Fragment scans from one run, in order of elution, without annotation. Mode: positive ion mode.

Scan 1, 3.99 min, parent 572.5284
strong (>30%): 526.506 527.000
medium (5-30%): 91.949 131.001 149.009 164.982 187.999 219.064 250.909 254.108 256.060 319.929 348.098 361.014 395.476 426.424 516.168 525.030 527.505 547.024 550.009 565.966

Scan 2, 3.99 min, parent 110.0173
strong (>30%): 87.001 96.007
medium (5-30%): 77.995 93.016 98.972 105.010

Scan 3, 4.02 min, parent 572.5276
strong (>30%): 526.507
medium (5-30%): 112.984 130.997 148.967 149.012 167.024 243.121 254.121 303.930 375.178 430.843 444.118 446.979 485.206 498.482 527.005 529.237 536.011 536.067 563.962 565.985 566.959

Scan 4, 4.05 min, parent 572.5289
strong (>30%): 526.504
medium (5-30%): 167.025 167.989 185.948 229.918 247.930 337.208 390.971 404.491 493.391 498.503 513.141 518.619 526.448 527.006 527.503 528.002 532.008 535.507 547.010 559.074 563.979

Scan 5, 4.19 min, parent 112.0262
strong (>30%): 99.016 112.027
medium (5-30%): 88.001 90.014 93.016 97.028 98.009 99.951 100.007 103.025 106.027
weak (<5%): 101.008

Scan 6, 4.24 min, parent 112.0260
strong (>30%): 112.027
medium (5-30%): 86.966 90.944 93.001 93.021 97.027 99.019 99.106 109.001 110.010

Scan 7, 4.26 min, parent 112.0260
strong (>30%): 93.018 112.026
medium (5-30%): 88.950 99.017

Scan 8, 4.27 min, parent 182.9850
strong (>30%): 141.957 159.968
medium (5-30%): 85.045 102.892 111.080 112.027 113.960 123.115 124.005 126.056 131.972 142.954 143.957 143.995 146.040 147.030 156.135 160.070 160.964 162.031 164.984 167.023

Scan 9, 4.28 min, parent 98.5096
strong (>30%): 87.003 96.008

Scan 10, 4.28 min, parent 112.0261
strong (>30%): 99.015 112.028
medium (5-30%): 90.012 93.014 97.029 98.006 109.027

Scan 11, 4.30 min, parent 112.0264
strong (>30%): 93.015 112.025
medium (5-30%): 75.006 81.957 88.948 92.999 99.015 100.992 109.024

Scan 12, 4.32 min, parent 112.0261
strong (>30%): 93.017 112.026
medium (5-30%): 75.006 79.013 88.003 95.021 97.022 99.013 101.008 102.025 108.022

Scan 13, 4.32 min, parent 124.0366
strong (>30%): 124.038
medium (5-30%): 91.948 96.042 109.941 113.962

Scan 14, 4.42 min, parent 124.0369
strong (>30%): 124.037
medium (5-30%): 102.987
weak (<5%): 83.054 99.944 101.008 117.956

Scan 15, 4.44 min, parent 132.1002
strong (>30%): 86.094 132.101
medium (5-30%): 113.960
weak (<5%): 85.961 85.994 87.023 90.944 112.028 120.024

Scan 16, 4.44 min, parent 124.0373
strong (>30%): 124.036
weak (<5%): 102.968 113.962

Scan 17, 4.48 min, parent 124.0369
strong (>30%): 124.038
weak (<5%): 84.957 100.024

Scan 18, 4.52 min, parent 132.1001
strong (>30%): 86.093 132.101
medium (5-30%): 87.095 90.901 90.946 93.019 112.029 113.963

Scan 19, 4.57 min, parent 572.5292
strong (>30%): 526.506
medium (5-30%): 112.992 131.003 155.980 169.010 247.928 249.927 284.806 358.021 370.985 432.124 453.943 470.489 503.274 506.053 527.006 535.505 535.539 539.512 544.522 551.103 558.951

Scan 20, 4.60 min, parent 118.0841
strong (>30%): 118.084
weak (<5%): 76.930 95.009 108.012

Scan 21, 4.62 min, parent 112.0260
strong (>30%): 93.018 112.027
medium (5-30%): 74.971 84.010 88.004 88.025 92.987 94.015 98.018 99.002 99.019 100.010 106.028 107.020 109.015
weak (<5%): 90.945

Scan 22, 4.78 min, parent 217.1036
strong (>30%): 217.104
medium (5-30%): 93.017 130.997 151.934 152.971 159.004 159.113 167.012 174.953 183.114 195.018 197.120 202.996 206.133 212.990 213.016

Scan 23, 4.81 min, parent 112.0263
strong (>30%): 112.026
medium (5-30%): 81.952 84.013 90.011 93.019 94.020 97.008 97.026 98.015 98.968 99.018 103.962 109.036

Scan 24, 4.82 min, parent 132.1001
strong (>30%): 86.093 132.100
medium (5-30%): 82.981 87.094 108.020 113.959

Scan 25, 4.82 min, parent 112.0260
strong (>30%): 93.017 112.028
medium (5-30%): 84.010 88.005 88.947 90.012 98.017 100.939 101.042 103.008 107.021

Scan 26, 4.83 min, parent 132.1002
strong (>30%): 86.094 132.100
medium (5-30%): 86.973 88.015 93.016 111.027 112.029 113.962 123.961
weak (<5%): 104.004

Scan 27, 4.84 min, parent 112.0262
strong (>30%): 112.027
medium (5-30%): 90.013 93.018 97.008 99.018 107.008
weak (<5%): 84.013 91.024 97.025 108.954 109.016 109.032

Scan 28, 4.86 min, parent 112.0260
strong (>30%): 112.027
medium (5-30%): 74.972 84.014 84.940 88.021 93.017 97.026 99.016 103.018 106.029

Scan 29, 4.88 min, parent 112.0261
strong (>30%): 112.025
medium (5-30%): 84.012 85.013 88.024 88.951 89.010 93.018 98.015 98.992 99.015 100.011 103.021 106.024 107.025 110.010

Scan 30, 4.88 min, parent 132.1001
strong (>30%): 86.094 132.100
medium (5-30%): 90.002 99.016 108.996 112.030 120.024

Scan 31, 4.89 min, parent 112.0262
strong (>30%): 112.026
medium (5-30%): 75.009 75.040 81.009 84.013 88.022 90.007 90.948 93.016 97.009 99.016 100.029 106.027

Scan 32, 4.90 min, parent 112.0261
strong (>30%): 112.026
medium (5-30%): 79.017 90.014 93.019 99.019 106.025 110.012
weak (<5%): 84.012 88.008 97.007 100.004 101.007

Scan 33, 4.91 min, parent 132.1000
strong (>30%): 86.093 132.101
medium (5-30%): 87.097 90.901 93.019 104.010 112.026 118.040 120.028 121.034 121.968 129.027 129.047

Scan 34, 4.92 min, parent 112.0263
strong (>30%): 84.015 93.018 99.019 112.026
medium (5-30%): 88.001 97.007 98.004 100.005 103.025
weak (<5%): 98.019

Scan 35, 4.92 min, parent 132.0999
strong (>30%): 86.094 132.099
medium (5-30%): 87.096 90.978 93.014 112.027 113.961 114.964
weak (<5%): 122.021 129.869

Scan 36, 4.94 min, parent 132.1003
strong (>30%): 86.093 132.100
medium (5-30%): 87.096 113.963 120.024 121.029 122.007 130.018
weak (<5%): 90.946 90.973 93.016 112.026 113.947

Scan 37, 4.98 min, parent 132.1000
strong (>30%): 86.094 132.101
medium (5-30%): 112.020 113.964
weak (<5%): 88.010 90.948 115.048 121.967 122.015

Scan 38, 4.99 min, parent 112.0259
strong (>30%): 112.025
medium (5-30%): 75.044 79.017 80.005 84.012 85.010 88.016 93.018 99.017 106.025 108.955
weak (<5%): 78.993

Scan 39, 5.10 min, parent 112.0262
strong (>30%): 112.026
medium (5-30%): 82.978 90.013 90.119 90.949 93.013 95.022 98.006 99.017 100.008 100.033 103.019

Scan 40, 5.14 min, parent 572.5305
strong (>30%): 526.507
medium (5-30%): 148.999 153.987 184.128 246.930 267.159 269.024 301.965 317.159 337.004 345.062 395.471 401.114 451.436 451.487 527.004 528.461 535.521 543.967 547.029 562.266 563.955

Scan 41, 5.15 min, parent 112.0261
strong (>30%): 112.024
medium (5-30%): 75.009 84.012 88.002 90.013 93.017 97.009 98.017 101.949
weak (<5%): 82.972 88.021 97.023

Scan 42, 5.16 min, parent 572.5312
strong (>30%): 526.510
medium (5-30%): 84.081 113.023 149.011 219.055 224.989 356.989 357.189 358.726 376.216 397.230 422.044 427.089 473.140 526.135 527.007 527.520 528.447 531.478 531.510 545.943 551.702

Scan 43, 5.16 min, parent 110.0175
strong (>30%): 87.002 96.007
medium (5-30%): 77.996 78.986 89.999 97.025

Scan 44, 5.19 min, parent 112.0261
strong (>30%): 93.017 112.027
medium (5-30%): 75.007 84.011 88.020 90.944 98.014 103.021 106.011 107.020

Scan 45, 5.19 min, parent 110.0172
strong (>30%): 87.001 96.009 99.011

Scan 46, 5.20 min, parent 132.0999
strong (>30%): 86.095 132.099
medium (5-30%): 110.905 112.026 113.956

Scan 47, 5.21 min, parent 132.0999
strong (>30%): 86.092 132.101
medium (5-30%): 86.054 87.102 106.064 115.055 121.031 128.984
weak (<5%): 90.946

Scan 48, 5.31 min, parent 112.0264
strong (>30%): 93.018 112.026
medium (5-30%): 84.011 90.014 96.006 97.028 98.017 99.013 100.007 101.011 106.013 106.026

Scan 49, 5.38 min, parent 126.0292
strong (>30%): 84.958
medium (5-30%): 84.937 98.016 113.017 116.001 117.035 123.023

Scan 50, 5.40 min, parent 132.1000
strong (>30%): 86.093 132.101
medium (5-30%): 112.027
weak (<5%): 113.962

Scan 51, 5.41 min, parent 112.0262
strong (>30%): 112.026
medium (5-30%): 84.007 89.001 90.013 93.016 97.026 99.019 101.009 103.024
weak (<5%): 90.944 98.945

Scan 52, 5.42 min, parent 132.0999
strong (>30%): 86.093 132.101
medium (5-30%): 112.026 120.025 122.017
weak (<5%): 90.010 113.961

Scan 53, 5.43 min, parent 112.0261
strong (>30%): 112.025
medium (5-30%): 84.013 88.003 88.020 89.011 90.014 93.019 94.020 98.013 99.018 102.025 103.020 109.018
weak (<5%): 97.025 100.029

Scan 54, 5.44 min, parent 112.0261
strong (>30%): 99.018 112.026
medium (5-30%): 75.010 79.015 84.014 87.998 88.018 90.947 93.018 108.025
weak (<5%): 90.011 109.843 109.933

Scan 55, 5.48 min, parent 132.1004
strong (>30%): 86.094 132.100
medium (5-30%): 100.946 101.990 106.028 112.024 122.018
weak (<5%): 90.949 102.955 113.961

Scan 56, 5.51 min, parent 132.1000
strong (>30%): 86.094 132.100
medium (5-30%): 112.025 113.963 114.021 121.016
weak (<5%): 87.087 90.901

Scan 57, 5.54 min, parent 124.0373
strong (>30%): 124.038
medium (5-30%): 113.961
weak (<5%): 84.955 109.028 112.025

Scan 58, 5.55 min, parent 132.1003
strong (>30%): 86.093 132.100
medium (5-30%): 112.027 113.958 121.030
weak (<5%): 86.017 87.099 89.964 94.090 96.956 100.987 107.948 113.983 120.023 122.015

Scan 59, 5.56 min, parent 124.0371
strong (>30%): 124.037
weak (<5%): 84.957 109.022 113.030 113.963 115.942

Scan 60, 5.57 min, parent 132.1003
strong (>30%): 86.093 132.099
medium (5-30%): 84.011 93.018 112.025 113.962 121.032
weak (<5%): 87.098 114.958

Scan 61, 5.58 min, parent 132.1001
strong (>30%): 86.093 132.100
medium (5-30%): 113.962 115.077
weak (<5%): 106.026 115.957

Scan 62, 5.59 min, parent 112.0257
strong (>30%): 112.026
medium (5-30%): 75.008 88.020 91.025 93.018 97.006 97.026 99.016 107.020 108.025 109.017
weak (<5%): 84.010 90.939 109.034 110.003

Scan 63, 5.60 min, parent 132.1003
strong (>30%): 86.094 132.100
medium (5-30%): 86.877 87.099 88.002 89.999 98.969 112.025 113.962
weak (<5%): 122.014

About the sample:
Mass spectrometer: maXis
Sample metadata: method: reverse phase C18, ESI positive, maXis Impact HD; run type: blank
Data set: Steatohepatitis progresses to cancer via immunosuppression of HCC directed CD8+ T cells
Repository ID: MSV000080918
